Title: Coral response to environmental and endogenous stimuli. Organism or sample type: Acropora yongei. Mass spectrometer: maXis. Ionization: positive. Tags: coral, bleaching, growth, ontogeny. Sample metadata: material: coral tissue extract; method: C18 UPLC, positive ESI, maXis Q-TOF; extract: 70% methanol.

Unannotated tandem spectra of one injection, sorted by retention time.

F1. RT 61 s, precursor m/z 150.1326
135.1028 -> I=100
134.0966 -> I=43
118.0648 -> I=10
120.0793 -> I=9
119.0746 -> I=8
89.0360 -> I=8
108.0804 -> I=8
137.1125 -> I=7
134.9481 -> I=7
136.1066 -> I=7
93.0541 -> I=5
137.0403 -> I=5
137.1754 -> I=5
124.0732 -> I=4
121.0766 -> I=2

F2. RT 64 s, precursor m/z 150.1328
135.1038 -> I=100
134.0964 -> I=58
136.1063 -> I=32
107.0734 -> I=14
120.0792 -> I=11
117.0604 -> I=8
106.0650 -> I=7
148.1122 -> I=7
121.0857 -> I=6
122.0963 -> I=6
111.0594 -> I=6
147.1064 -> I=6
119.0714 -> I=6
121.1490 -> I=6
118.0648 -> I=5
132.0839 -> I=5
138.9480 -> I=5
116.9301 -> I=3
137.0660 -> I=3
94.0629 -> I=2

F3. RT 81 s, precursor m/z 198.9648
156.9602 -> I=100
138.9513 -> I=66
122.9493 -> I=51
176.9797 -> I=46
158.9674 -> I=34
174.9724 -> I=32
194.9872 -> I=28
150.9586 -> I=22
136.9727 -> I=20
110.0570 -> I=20
168.9674 -> I=19
119.9580 -> I=18
144.0161 -> I=18
120.9519 -> I=18
113.9624 -> I=17
115.9808 -> I=17
134.9419 -> I=17
131.9718 -> I=16
157.9722 -> I=16
125.1151 -> I=15
177.1299 -> I=15
192.9776 -> I=15
156.9201 -> I=14
106.9886 -> I=14
190.9977 -> I=13
168.9933 -> I=13
194.9177 -> I=13
170.9574 -> I=12
175.9716 -> I=12
140.9555 -> I=11
138.9081 -> I=11
135.9428 -> I=11
154.9469 -> I=9
178.9169 -> I=9
111.0070 -> I=7
177.9732 -> I=6

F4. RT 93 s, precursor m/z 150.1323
135.1032 -> I=100
134.0952 -> I=61
136.1072 -> I=45
120.0803 -> I=34
100.9559 -> I=12
109.0799 -> I=10
116.0600 -> I=9
134.0397 -> I=9
121.0844 -> I=9
134.9396 -> I=9
105.0378 -> I=9
94.0647 -> I=8
105.0684 -> I=8
133.0875 -> I=8
131.9992 -> I=7
87.0880 -> I=7
107.0874 -> I=7
116.9300 -> I=6
135.9033 -> I=3
136.0031 -> I=3
134.1596 -> I=2

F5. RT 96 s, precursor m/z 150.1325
135.1033 -> I=100
134.0956 -> I=88
116.9288 -> I=12
136.1028 -> I=11
120.0801 -> I=10
128.9329 -> I=10
133.0992 -> I=9
97.9848 -> I=9
122.0995 -> I=9
107.0670 -> I=8
94.0669 -> I=8
108.9617 -> I=7
121.0834 -> I=7
105.0604 -> I=7
106.0624 -> I=6
138.0418 -> I=6
89.0380 -> I=5
136.9520 -> I=4

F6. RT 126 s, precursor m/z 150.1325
135.1034 -> I=100
134.0946 -> I=80
136.1087 -> I=31
116.9302 -> I=16
134.9393 -> I=15
106.0693 -> I=14
119.0727 -> I=13
125.9917 -> I=11
121.0835 -> I=10
99.0119 -> I=10
107.0691 -> I=10
120.0807 -> I=8

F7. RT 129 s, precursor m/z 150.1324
135.1033 -> I=100
134.0954 -> I=52
120.0795 -> I=25
117.0528 -> I=8
136.1067 -> I=8
91.0511 -> I=6
118.0648 -> I=6
116.9301 -> I=6
118.8815 -> I=6
119.0682 -> I=5
121.0811 -> I=5
105.0093 -> I=5
107.0690 -> I=5
128.9576 -> I=4
108.0887 -> I=4
106.0623 -> I=4
135.0649 -> I=4

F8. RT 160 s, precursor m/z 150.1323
135.1031 -> I=100
134.0947 -> I=42
120.0805 -> I=20
121.0865 -> I=11
146.9715 -> I=9
133.0879 -> I=8
134.9379 -> I=8
108.0816 -> I=8
94.0592 -> I=8
136.1081 -> I=8
94.0766 -> I=8
96.9356 -> I=8
105.0585 -> I=7
106.0625 -> I=7
107.0703 -> I=7
116.9312 -> I=7
92.9565 -> I=6
135.0073 -> I=4
136.9358 -> I=3

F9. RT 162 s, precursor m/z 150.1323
135.1033 -> I=100
134.0968 -> I=46
120.0792 -> I=17
136.1057 -> I=16
106.0622 -> I=8
119.0706 -> I=8
117.0810 -> I=7
93.0678 -> I=6
90.9735 -> I=6
134.9426 -> I=6
133.0856 -> I=6
107.0795 -> I=5
139.9542 -> I=5
148.1150 -> I=5
94.0747 -> I=5
108.0807 -> I=5
121.0813 -> I=5
96.0871 -> I=4
104.0593 -> I=4
108.8850 -> I=4
105.9437 -> I=4
147.0294 -> I=3
134.9264 -> I=3
147.9382 -> I=2

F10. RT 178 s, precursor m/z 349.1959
169.0945 -> I=100
157.1374 -> I=99
175.1124 -> I=96
150.0565 -> I=93
237.1538 -> I=91
133.0350 -> I=87
104.1080 -> I=85
239.1317 -> I=82
306.9998 -> I=82
126.0521 -> I=79
155.0562 -> I=79
180.9596 -> I=79
193.0913 -> I=78
292.8660 -> I=78
101.9425 -> I=75
110.0698 -> I=75
347.2151 -> I=75
152.0377 -> I=72
291.9200 -> I=72
108.9618 -> I=71
129.1013 -> I=71
156.0764 -> I=71
229.8976 -> I=71
191.9977 -> I=69
220.1124 -> I=68
226.0722 -> I=68
272.1272 -> I=68
112.0834 -> I=66
123.0271 -> I=65
236.1343 -> I=63
305.1580 -> I=63
129.8657 -> I=62
253.0419 -> I=60
279.0819 -> I=60
147.9430 -> I=59
300.0550 -> I=59

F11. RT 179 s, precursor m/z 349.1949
185.9082 -> I=100
219.9233 -> I=87
143.0887 -> I=82
207.0659 -> I=81
139.0069 -> I=79
231.0032 -> I=78
288.1982 -> I=78
342.6870 -> I=78
115.0483 -> I=76
271.9072 -> I=74
185.0490 -> I=73
149.0779 -> I=71
347.0518 -> I=71
249.1188 -> I=69
250.9882 -> I=69
280.8633 -> I=69
192.8562 -> I=68
163.0013 -> I=67
186.1253 -> I=65
242.1106 -> I=65
316.3665 -> I=65
171.0175 -> I=60
217.0874 -> I=59
167.0561 -> I=58
209.0438 -> I=58
180.0824 -> I=56
294.0352 -> I=56
165.0251 -> I=55
267.0915 -> I=55
277.1832 -> I=55
295.8878 -> I=55
244.0934 -> I=54
267.9092 -> I=53
281.9516 -> I=53
209.1042 -> I=51
127.0842 -> I=47

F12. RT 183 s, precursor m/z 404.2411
104.1035 -> I=100
132.1008 -> I=31
98.0321 -> I=23
202.1272 -> I=21
129.1034 -> I=20
130.1017 -> I=19
173.0904 -> I=19
197.1640 -> I=19
201.1240 -> I=19
129.0595 -> I=18
346.0443 -> I=18
153.0676 -> I=18
282.0922 -> I=18
107.0465 -> I=18
175.1203 -> I=18
105.1115 -> I=18
188.1510 -> I=18
342.0980 -> I=18
242.9817 -> I=17
246.9813 -> I=17
255.0371 -> I=17
291.1656 -> I=17
145.0644 -> I=16
320.8212 -> I=16
180.9971 -> I=15
319.0698 -> I=15
361.1739 -> I=15
257.1710 -> I=15
278.0157 -> I=15
312.1226 -> I=15
194.1270 -> I=15
256.8520 -> I=15
257.1136 -> I=15
253.0989 -> I=14
277.9593 -> I=14
177.0799 -> I=13

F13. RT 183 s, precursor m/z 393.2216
148.0761 -> I=100
311.8694 -> I=100
229.1618 -> I=94
300.8725 -> I=94
219.0271 -> I=92
120.0781 -> I=89
131.0796 -> I=88
149.0320 -> I=85
173.0982 -> I=85
201.0703 -> I=85
222.0624 -> I=83
230.0091 -> I=83
213.8768 -> I=82
91.0493 -> I=81
290.0967 -> I=81
200.0641 -> I=78
231.9146 -> I=78
173.1348 -> I=75
203.1186 -> I=75
242.9351 -> I=75
331.0282 -> I=74
294.9061 -> I=72
343.2031 -> I=72
388.2207 -> I=72
332.8702 -> I=71
277.8895 -> I=69
156.1012 -> I=68
162.0930 -> I=68
227.0534 -> I=67
237.1292 -> I=67
261.0793 -> I=64
203.9761 -> I=63
291.2028 -> I=63
305.1926 -> I=63
217.0347 -> I=61
315.8853 -> I=61

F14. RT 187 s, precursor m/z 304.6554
120.0797 -> I=100
134.0591 -> I=37
201.0624 -> I=36
229.0638 -> I=28
255.1091 -> I=18
216.0477 -> I=14
215.0805 -> I=14
243.8354 -> I=13
256.1156 -> I=13
138.0418 -> I=12
183.0995 -> I=11
171.0228 -> I=11
200.8868 -> I=11
298.0793 -> I=11
161.0558 -> I=11
190.0502 -> I=11
121.0812 -> I=11
279.9335 -> I=10
296.1480 -> I=10
262.9316 -> I=10
97.0689 -> I=10
141.0510 -> I=10
244.1432 -> I=10
172.0576 -> I=10
152.0842 -> I=10
158.0092 -> I=10
174.0998 -> I=10
227.8801 -> I=10
201.0025 -> I=9
154.9793 -> I=9
173.0641 -> I=9
126.0655 -> I=9
145.0715 -> I=9
231.1544 -> I=9
246.0937 -> I=9
225.8926 -> I=9

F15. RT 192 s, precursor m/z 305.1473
120.0792 -> I=100
201.0709 -> I=18
278.0384 -> I=14
142.0430 -> I=13
170.0713 -> I=13
111.0429 -> I=13
127.0370 -> I=13
148.0783 -> I=12
121.0820 -> I=12
180.0261 -> I=12
229.9967 -> I=12
239.0666 -> I=12
163.9350 -> I=12
132.0885 -> I=12
255.1095 -> I=11
205.0100 -> I=11
247.1498 -> I=11
191.0417 -> I=10
197.0128 -> I=10
214.9781 -> I=10
156.0562 -> I=10
230.1042 -> I=10
247.0675 -> I=10
97.0668 -> I=10
103.0545 -> I=10
257.1546 -> I=10
268.2242 -> I=10
134.0606 -> I=9
173.0717 -> I=9
295.1142 -> I=9
179.0022 -> I=9
245.8187 -> I=9
296.1100 -> I=9
245.8936 -> I=9
254.1348 -> I=9
256.1375 -> I=9

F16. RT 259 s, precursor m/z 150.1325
135.1033 -> I=100
134.0959 -> I=38
136.1046 -> I=20
120.0800 -> I=19
108.0812 -> I=4
95.0732 -> I=3
105.0563 -> I=3
122.0953 -> I=3
107.0752 -> I=3
118.0662 -> I=3
104.0449 -> I=2
115.0525 -> I=2
132.0771 -> I=2
148.1124 -> I=2
93.0676 -> I=2
119.0679 -> I=2
116.0559 -> I=2

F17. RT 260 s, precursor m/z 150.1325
135.1036 -> I=100
134.0953 -> I=60
120.0799 -> I=23
136.1078 -> I=15
106.0642 -> I=9
91.0516 -> I=6
119.0748 -> I=4
102.0509 -> I=4
107.0727 -> I=4
93.0668 -> I=3
133.0857 -> I=3
105.0522 -> I=3
118.0671 -> I=3
132.0794 -> I=3
117.0621 -> I=3
94.0630 -> I=3
108.0775 -> I=3
115.0547 -> I=3
137.1150 -> I=2
134.9433 -> I=2
121.0855 -> I=2
139.0021 -> I=2
122.0928 -> I=2

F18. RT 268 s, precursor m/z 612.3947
424.8837 -> I=100
496.1705 -> I=97
336.1494 -> I=96
132.0995 -> I=91
333.1640 -> I=91
476.3528 -> I=90
480.9507 -> I=86
319.9230 -> I=84
104.1048 -> I=83
223.0894 -> I=80
331.1111 -> I=80
327.1720 -> I=77
353.1210 -> I=77
351.2499 -> I=75
440.0598 -> I=75
181.0932 -> I=74
184.0674 -> I=73
210.0779 -> I=73
220.1120 -> I=73
391.1786 -> I=73
457.9435 -> I=71
310.1002 -> I=70
418.0117 -> I=70
610.3159 -> I=70
268.0581 -> I=68
352.8743 -> I=67
249.0432 -> I=65
255.1607 -> I=65
355.1359 -> I=65
475.7058 -> I=65
175.1147 -> I=64
594.3832 -> I=64
181.0289 -> I=62
239.0759 -> I=62
501.0188 -> I=62
523.2847 -> I=62

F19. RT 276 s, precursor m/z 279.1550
141.0458 -> I=100
156.0579 -> I=39
142.0473 -> I=34
279.1575 -> I=28
143.0442 -> I=25
124.0333 -> I=24
139.1099 -> I=23
135.0347 -> I=23
105.0681 -> I=22
158.9710 -> I=21
147.1159 -> I=19
184.0537 -> I=19
207.0914 -> I=19
135.0763 -> I=18
145.0497 -> I=18
219.1399 -> I=18
135.9428 -> I=18
222.9526 -> I=18
119.0843 -> I=18
254.9571 -> I=18
120.0866 -> I=17
123.0423 -> I=17
147.0797 -> I=17
143.0861 -> I=17
222.0976 -> I=17
111.0426 -> I=16
180.9458 -> I=16
182.0880 -> I=16
223.0239 -> I=16
229.9212 -> I=16
117.0678 -> I=16
134.9376 -> I=16
141.0688 -> I=16
197.0742 -> I=16
199.0825 -> I=16
238.0153 -> I=16

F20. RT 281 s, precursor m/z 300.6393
235.1259 -> I=100
244.1279 -> I=89
262.1398 -> I=63
204.1294 -> I=52
253.1339 -> I=51
221.1112 -> I=49
161.1297 -> I=48
222.1433 -> I=43
234.1078 -> I=42
230.1244 -> I=41
95.0461 -> I=41
147.0605 -> I=38
213.1031 -> I=37
219.1094 -> I=37
225.1214 -> I=37
198.0786 -> I=36
252.1212 -> I=35
231.1482 -> I=34
226.1214 -> I=33
108.9616 -> I=33
97.0629 -> I=32
224.0447 -> I=32
200.0907 -> I=31
239.1221 -> I=31
244.8307 -> I=31
255.0845 -> I=31
243.1055 -> I=31

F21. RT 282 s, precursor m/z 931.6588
466.3154 -> I=100
430.2964 -> I=73
412.2863 -> I=47
448.3037 -> I=36
467.3205 -> I=36
431.2955 -> I=20
449.2991 -> I=14
337.2493 -> I=10
130.0768 -> I=9
680.3740 -> I=9
795.8871 -> I=9
419.1527 -> I=9
510.3014 -> I=9
596.2637 -> I=8
647.3031 -> I=8
271.1827 -> I=8
295.2414 -> I=8
411.9113 -> I=8
758.5660 -> I=8
467.2156 -> I=7
298.0762 -> I=7
339.2697 -> I=7
879.3152 -> I=7
140.1026 -> I=7
327.1187 -> I=7
525.3912 -> I=7
628.6891 -> I=7
381.2220 -> I=7
286.1042 -> I=7
496.2381 -> I=7
432.2927 -> I=7
538.0985 -> I=7
722.2481 -> I=7
892.1444 -> I=6
927.2944 -> I=6
405.7225 -> I=6

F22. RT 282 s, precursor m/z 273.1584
244.1327 -> I=100
231.1426 -> I=77
99.9874 -> I=76
105.0687 -> I=73
203.0961 -> I=69
262.1418 -> I=67
218.1299 -> I=66
253.1497 -> I=64
128.0407 -> I=63
213.1393 -> I=62
184.1001 -> I=58
170.9605 -> I=58
186.0837 -> I=55
193.9763 -> I=55
198.0930 -> I=55
162.0298 -> I=54
204.1099 -> I=54
136.0058 -> I=52
190.1217 -> I=52
188.0310 -> I=51
235.1300 -> I=50
123.0780 -> I=48
185.0600 -> I=48
203.0435 -> I=48
258.7662 -> I=48

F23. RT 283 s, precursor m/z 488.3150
413.2679 -> I=100
414.2675 -> I=74
189.1379 -> I=54
249.1147 -> I=50
319.0806 -> I=50
373.1748 -> I=50
471.2922 -> I=49
156.1212 -> I=48
399.3498 -> I=48
362.1165 -> I=46
278.1519 -> I=44
97.0278 -> I=43
286.0605 -> I=42
109.1031 -> I=41
249.0437 -> I=40
373.2132 -> I=40
319.1126 -> I=40
283.0525 -> I=39
295.1149 -> I=38
169.0843 -> I=38
186.1120 -> I=38
250.9317 -> I=38
143.1103 -> I=36
193.0776 -> I=36
217.1609 -> I=36
255.0881 -> I=36
281.1371 -> I=36
296.8440 -> I=36
313.8691 -> I=36
401.1973 -> I=36
422.8932 -> I=36
327.9182 -> I=35
147.1163 -> I=34
253.1069 -> I=34
414.1844 -> I=34
171.0333 -> I=34

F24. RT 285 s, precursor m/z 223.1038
149.0215 -> I=100
121.0278 -> I=66
150.0258 -> I=39
158.9696 -> I=29
101.9468 -> I=25
176.9752 -> I=25
130.0766 -> I=21
128.9917 -> I=18
160.9169 -> I=17
93.0293 -> I=17
169.0246 -> I=16
180.9568 -> I=16
183.0322 -> I=16
219.0683 -> I=16
95.0519 -> I=16
141.9317 -> I=15
150.9598 -> I=15
108.9929 -> I=14
116.9324 -> I=14
140.9825 -> I=14
122.0357 -> I=14
161.0179 -> I=14
154.1702 -> I=13
155.0536 -> I=13
97.9414 -> I=12
151.0108 -> I=12
96.9356 -> I=12
118.9272 -> I=12
140.9618 -> I=12
151.1922 -> I=12
213.0452 -> I=12
173.0458 -> I=12
147.9816 -> I=11
120.9542 -> I=11
214.9259 -> I=11
134.9471 -> I=11

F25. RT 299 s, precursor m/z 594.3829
104.1064 -> I=100
323.1391 -> I=90
377.2188 -> I=83
362.2492 -> I=74
447.6877 -> I=65
237.1081 -> I=63
239.1781 -> I=63
421.2171 -> I=63
169.1024 -> I=61
184.0759 -> I=61
285.0853 -> I=61
159.1221 -> I=60
97.0631 -> I=59
425.2499 -> I=59
132.1022 -> I=58
555.2124 -> I=57
365.1565 -> I=56
550.3741 -> I=56
145.0693 -> I=55
317.1497 -> I=55
409.2539 -> I=54
579.8171 -> I=54
249.1632 -> I=53
305.0748 -> I=53
379.2004 -> I=52
592.2711 -> I=52
249.0532 -> I=51
307.1082 -> I=51
388.2408 -> I=51
411.2049 -> I=51
364.9283 -> I=50
379.2391 -> I=50
397.2846 -> I=50
353.1930 -> I=49
390.2272 -> I=49
457.1883 -> I=49

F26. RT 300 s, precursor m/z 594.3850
104.1047 -> I=100
303.2040 -> I=55
132.1018 -> I=53
197.0831 -> I=47
576.3612 -> I=43
178.0953 -> I=42
179.0452 -> I=37
155.0637 -> I=35
229.9249 -> I=32
137.0546 -> I=31
306.1548 -> I=30
207.1349 -> I=29
327.0539 -> I=29
365.2514 -> I=29
251.0894 -> I=28
455.2653 -> I=28
304.1941 -> I=28
358.2564 -> I=28
133.1040 -> I=27
381.1793 -> I=27
309.1308 -> I=27
285.1793 -> I=26
347.1465 -> I=26
91.0513 -> I=25
298.9668 -> I=25
382.6650 -> I=25
434.8368 -> I=25
184.0759 -> I=25
243.1183 -> I=25
163.0803 -> I=24
231.0518 -> I=24
409.1370 -> I=24
173.0407 -> I=24
344.7462 -> I=24
379.2235 -> I=24
303.1728 -> I=23

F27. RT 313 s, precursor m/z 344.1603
156.0356 -> I=100
263.1186 -> I=76
228.0551 -> I=48
311.0667 -> I=48
293.0559 -> I=42
147.0329 -> I=41
237.0647 -> I=36
107.0867 -> I=31
182.0963 -> I=28
177.1089 -> I=26
161.0153 -> I=26
158.0367 -> I=25
158.9954 -> I=24
198.0507 -> I=24
254.1287 -> I=24
221.0215 -> I=23
262.1118 -> I=23
177.0109 -> I=23
279.0377 -> I=23
193.0331 -> I=22
163.0598 -> I=22
222.0267 -> I=22
162.0321 -> I=22
234.1200 -> I=22
121.0987 -> I=21
175.0095 -> I=21
291.8823 -> I=21
146.1136 -> I=21
149.1362 -> I=21
321.0478 -> I=21
172.0758 -> I=20
268.9061 -> I=20
159.0440 -> I=20
158.0717 -> I=20
233.0313 -> I=20
153.9898 -> I=19

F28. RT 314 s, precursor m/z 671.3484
669.3184 -> I=100
357.1231 -> I=94
448.2685 -> I=89
608.1601 -> I=86
163.0674 -> I=85
395.0539 -> I=73
363.1736 -> I=72
120.0803 -> I=71
448.9935 -> I=71
541.2465 -> I=71
546.3841 -> I=71
651.3291 -> I=68
407.2027 -> I=67
483.1885 -> I=67
523.0486 -> I=67
111.1141 -> I=66
397.1968 -> I=66
440.2231 -> I=66
145.0475 -> I=65
548.8431 -> I=63
347.0890 -> I=62
363.2229 -> I=61
554.3023 -> I=58
611.3594 -> I=57
177.0878 -> I=54
268.1203 -> I=53
381.1129 -> I=53
645.6984 -> I=53
622.0494 -> I=49
410.2363 -> I=48
139.0820 -> I=47
555.2258 -> I=47
654.3292 -> I=47
402.8809 -> I=46
445.8867 -> I=46
545.3193 -> I=46

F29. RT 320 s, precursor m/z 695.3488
228.0603 -> I=100
486.5232 -> I=84
435.4133 -> I=82
326.1039 -> I=81
275.1162 -> I=79
533.2745 -> I=79
247.1312 -> I=75
208.1125 -> I=70
233.1041 -> I=70
229.1918 -> I=69
341.1928 -> I=69
393.2875 -> I=69
165.0915 -> I=66
469.2088 -> I=66
267.1109 -> I=65
365.1064 -> I=65
249.0892 -> I=64
359.1567 -> I=64
365.0798 -> I=64
472.8630 -> I=64
121.1009 -> I=63
517.1119 -> I=63
531.9294 -> I=63
692.8260 -> I=63
249.1169 -> I=61
252.1245 -> I=61
356.1547 -> I=61
175.1438 -> I=60
413.9935 -> I=60
656.1527 -> I=60
473.9282 -> I=59
501.0414 -> I=59
225.1215 -> I=57
318.1459 -> I=57
337.1611 -> I=57
424.4001 -> I=57

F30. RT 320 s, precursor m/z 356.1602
275.1227 -> I=100
147.0302 -> I=75
156.0357 -> I=67
158.9927 -> I=55
194.0956 -> I=49
228.0596 -> I=37
170.9923 -> I=33
293.0539 -> I=31
313.1457 -> I=27
196.0950 -> I=25
279.0318 -> I=22
161.0290 -> I=21
203.1100 -> I=21
245.0973 -> I=20
326.1448 -> I=20
158.0316 -> I=19
201.0448 -> I=18
331.1396 -> I=18
133.0648 -> I=18
209.0438 -> I=18
168.0350 -> I=18
170.0714 -> I=18
338.1339 -> I=18
98.9703 -> I=18
147.1137 -> I=18
153.0355 -> I=18
211.0628 -> I=18
219.0600 -> I=18
312.0680 -> I=18
331.2320 -> I=18
102.0127 -> I=17
118.0282 -> I=17
161.1320 -> I=17
194.0447 -> I=17
277.0627 -> I=17
321.0504 -> I=17

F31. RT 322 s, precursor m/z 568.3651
361.2067 -> I=100
306.1544 -> I=59
133.1015 -> I=28
362.2077 -> I=27
132.1033 -> I=26
404.2278 -> I=25
296.1683 -> I=24
123.0469 -> I=23
287.1786 -> I=23
412.8319 -> I=20
250.1317 -> I=19
356.1569 -> I=19
360.2219 -> I=19
360.1907 -> I=18
98.9821 -> I=18
293.0257 -> I=18
221.0491 -> I=18
163.0775 -> I=18
195.1402 -> I=17
339.1371 -> I=17
313.1285 -> I=17
320.1794 -> I=17
379.2189 -> I=17
494.5893 -> I=17
194.0852 -> I=16
352.0785 -> I=16
139.0068 -> I=16
307.1947 -> I=16
398.0735 -> I=16
276.1667 -> I=16
293.1450 -> I=16
505.2956 -> I=16
178.0928 -> I=15
203.1837 -> I=15
426.2468 -> I=15
171.1189 -> I=15

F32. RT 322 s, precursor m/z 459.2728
201.0447 -> I=100
212.1531 -> I=89
95.0829 -> I=82
123.0402 -> I=79
255.1602 -> I=76
391.1826 -> I=76
301.1726 -> I=72
311.1209 -> I=72
301.1001 -> I=71
389.0835 -> I=67
230.9455 -> I=64
226.9466 -> I=62
305.0706 -> I=61
439.3004 -> I=61
350.9964 -> I=59
361.9227 -> I=59
454.8909 -> I=59
257.0717 -> I=58
299.2278 -> I=58
368.8883 -> I=58
444.2740 -> I=58
136.1147 -> I=57
127.1066 -> I=55
268.8688 -> I=55
346.1475 -> I=55
333.8510 -> I=54
431.1751 -> I=54
197.0771 -> I=53
337.0696 -> I=51
261.1852 -> I=50
201.0785 -> I=49
247.0123 -> I=49
288.8809 -> I=49
399.1224 -> I=49
361.1432 -> I=47
157.0125 -> I=46

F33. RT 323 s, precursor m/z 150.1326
135.1032 -> I=100
134.0958 -> I=77
136.1066 -> I=21
120.0802 -> I=17
107.0714 -> I=9
91.0518 -> I=6
121.0841 -> I=6
115.0545 -> I=4
108.0789 -> I=3
117.0574 -> I=3
148.1080 -> I=3
119.0683 -> I=3
94.0732 -> I=3
116.0454 -> I=3
148.0811 -> I=2
104.0045 -> I=2
106.0662 -> I=2
103.0568 -> I=2
116.9283 -> I=2
133.0805 -> I=2
104.0489 -> I=2
118.0639 -> I=2
109.0824 -> I=2

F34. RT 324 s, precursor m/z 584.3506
184.0725 -> I=100
566.3230 -> I=42
104.1061 -> I=38
548.3160 -> I=16
185.0743 -> I=16
582.3647 -> I=12
258.1093 -> I=10
124.9998 -> I=9
239.0088 -> I=9
151.1508 -> I=9
339.1306 -> I=8
266.9130 -> I=8
123.0427 -> I=8
581.3709 -> I=8
223.0923 -> I=8
567.5383 -> I=8
91.0522 -> I=7
165.0560 -> I=7
209.0906 -> I=7
370.1746 -> I=7
391.2111 -> I=7
567.3271 -> I=7
166.0701 -> I=7
371.0941 -> I=7
397.2053 -> I=7
105.9314 -> I=7
311.1848 -> I=7
336.1320 -> I=7
382.8170 -> I=7
497.2053 -> I=7
535.2173 -> I=7
461.9996 -> I=7
181.0187 -> I=7
280.8971 -> I=7
446.1858 -> I=7
450.9826 -> I=7

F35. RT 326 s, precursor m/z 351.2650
133.0983 -> I=100
135.1173 -> I=77
185.1326 -> I=57
171.1182 -> I=54
121.1002 -> I=51
187.1466 -> I=49
259.2058 -> I=49
117.0708 -> I=49
160.1203 -> I=47
105.0683 -> I=43
147.1169 -> I=39
175.1106 -> I=36
145.1052 -> I=34
215.1807 -> I=34
131.0848 -> I=33
161.0307 -> I=33
130.0805 -> I=33
149.1302 -> I=33
119.0849 -> I=32
148.1198 -> I=31
241.1989 -> I=31
177.1584 -> I=30
157.0997 -> I=30
118.0673 -> I=29
197.1334 -> I=29
129.0704 -> I=27
156.0849 -> I=26
159.1159 -> I=26
175.1460 -> I=26
132.0882 -> I=26
163.1474 -> I=26
231.1752 -> I=26
155.0142 -> I=25
107.0850 -> I=25
161.1306 -> I=24
123.0813 -> I=23

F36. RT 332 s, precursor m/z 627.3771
285.2422 -> I=100
211.2044 -> I=62
229.2098 -> I=36
212.2087 -> I=28
303.2564 -> I=22
625.3762 -> I=17
286.2509 -> I=16
154.0638 -> I=16
379.1686 -> I=15
525.2458 -> I=15
453.1862 -> I=14
475.0985 -> I=14
297.9967 -> I=14
406.3033 -> I=14
457.8883 -> I=14
107.9667 -> I=13
275.1062 -> I=13
385.2108 -> I=13
149.0953 -> I=13
301.1416 -> I=13
588.9134 -> I=13
151.0722 -> I=13
400.8658 -> I=13
327.1954 -> I=13
200.0583 -> I=12
307.2192 -> I=12
196.0950 -> I=12
501.5938 -> I=12
612.2733 -> I=12
288.9418 -> I=12
464.0112 -> I=12
543.2945 -> I=12
588.8216 -> I=12
213.2107 -> I=12
104.1058 -> I=11
405.1928 -> I=11

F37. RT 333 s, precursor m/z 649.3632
235.2018 -> I=100
163.0598 -> I=53
235.1779 -> I=38
503.2891 -> I=36
397.2244 -> I=35
217.1926 -> I=30
317.9045 -> I=30
389.2407 -> I=30
252.1245 -> I=30
560.3252 -> I=30
197.0800 -> I=28
149.0901 -> I=28
111.0784 -> I=27
111.1183 -> I=26
170.0870 -> I=26
236.2070 -> I=26
591.2341 -> I=26
595.3253 -> I=25
151.1438 -> I=24
189.1649 -> I=24
219.2096 -> I=24
337.2378 -> I=24
447.3039 -> I=24
152.1505 -> I=23
167.1049 -> I=23
253.1399 -> I=23
405.8301 -> I=23
565.2353 -> I=23
631.2758 -> I=23
250.1974 -> I=23
263.0961 -> I=23
537.3640 -> I=23
556.3046 -> I=23
319.2295 -> I=22
363.2265 -> I=22
647.3890 -> I=22

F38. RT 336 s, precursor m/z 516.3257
184.0737 -> I=100
104.1062 -> I=29
361.1436 -> I=15
439.2259 -> I=15
333.2350 -> I=14
129.0686 -> I=14
345.1268 -> I=14
184.1081 -> I=14
387.0962 -> I=14
496.3196 -> I=14
159.1245 -> I=13
223.1711 -> I=13
354.3193 -> I=13
233.0496 -> I=13
305.1962 -> I=13
384.8402 -> I=13
258.1166 -> I=12
276.2267 -> I=12
124.9974 -> I=12
147.1235 -> I=12
149.0562 -> I=12
233.0769 -> I=12
275.1626 -> I=12
242.0148 -> I=11
161.0054 -> I=11
275.1131 -> I=11
498.2977 -> I=11
185.0789 -> I=11
294.2197 -> I=11
336.9458 -> I=11
119.0824 -> I=10
133.1039 -> I=10
509.5641 -> I=10
105.1033 -> I=10
450.8806 -> I=10
295.0635 -> I=10

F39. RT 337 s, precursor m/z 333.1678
293.0526 -> I=100
156.0336 -> I=41
219.0476 -> I=38
237.0648 -> I=32
228.0573 -> I=28
311.0597 -> I=26
247.2033 -> I=25
289.2126 -> I=23
191.0172 -> I=22
231.0175 -> I=22
129.0233 -> I=21
251.9223 -> I=21
164.0193 -> I=21
261.1105 -> I=20
140.0224 -> I=19
158.0767 -> I=19
165.0430 -> I=19
175.1439 -> I=19
158.9933 -> I=17
149.0949 -> I=17
222.1958 -> I=17
124.9996 -> I=17
237.1077 -> I=17
132.0040 -> I=16
162.0322 -> I=16
214.0311 -> I=16
286.2487 -> I=16
95.0830 -> I=16
170.9967 -> I=16
185.0138 -> I=16
217.0434 -> I=16
252.2383 -> I=16
294.0489 -> I=16
299.8928 -> I=16
252.1259 -> I=16
176.0352 -> I=15

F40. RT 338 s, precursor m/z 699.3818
697.3372 -> I=100
321.0527 -> I=45
451.4807 -> I=40
647.2720 -> I=40
311.0965 -> I=39
256.0614 -> I=38
584.0988 -> I=37
502.3521 -> I=36
277.1667 -> I=35
515.2265 -> I=35
355.2000 -> I=34
481.2698 -> I=34
258.1516 -> I=34
321.1740 -> I=34
96.0831 -> I=32
528.2226 -> I=32
537.3071 -> I=32
696.3351 -> I=32
310.1285 -> I=31
395.1448 -> I=31
379.1494 -> I=30
426.9418 -> I=30
697.4220 -> I=30
485.9528 -> I=30
642.2287 -> I=30
207.0373 -> I=29
283.1827 -> I=29
365.2434 -> I=29
463.7929 -> I=29
483.2584 -> I=29
611.2263 -> I=29
363.1735 -> I=29
570.0624 -> I=29
594.2673 -> I=29
329.2418 -> I=28
295.1864 -> I=27
